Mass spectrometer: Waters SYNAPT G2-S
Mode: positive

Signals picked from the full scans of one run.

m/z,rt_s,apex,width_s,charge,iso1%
145.030,113,9.6e1,20,-,-
90.897,113,9.1e1,9,-,-
175.106,113,8.1e1,13,-,-
139.958,116,2.9e2,42,-,-
214.139,116,2.4e2,14,-,-
92.993,116,2.0e2,16,-,-
202.892,116,1.6e2,12,-,-
218.926,116,1.5e2,22,-,-
134.021,116,1.4e2,13,-,-
179.912,116,1.1e2,12,-,-
96.965,117,1.5e2,12,-,-
179.104,117,8.9e1,6,-,-
173.073,118,2.0e2,11,-,-
127.950,118,1.3e2,35,-,-
156.037,119,4.0e2,23,-,-
112.949,120,3.0e2,3,-,-
209.977,120,2.7e2,14,-,-
122.053,120,1.4e2,13,-,-
135.076,120,1.2e2,9,-,-
154.976,122,2.7e2,18,-,-
172.129,122,1.9e2,27,-,-
162.931,122,1.6e2,12,-,-
229.138,122,1.1e2,16,-,-
189.941,122,1.1e2,14,-,-
124.962,122,8.7e1,12,-,-
199.146,123,2.5e2,9,-,-
312.328,123,2.4e2,19,-,-
280.874,123,2.2e2,22,-,-
223.904,123,2.1e2,20,-,-
110.002,123,1.7e2,22,-,-
190.935,123,1.4e2,7,-,-
174.122,123,1.2e2,27,-,-
173.926,123,1.2e2,25,-,-
208.941,123,6.6e1,14,-,-
138.967,125,2.4e2,13,-,-
347.822,125,1.2e2,16,-,-
165.978,125,9.8e1,7,-,-
98.979,127,1.9e2,21,-,-
112.961,127,1.1e2,11,-,-
184.989,129,3.3e2,12,-,-
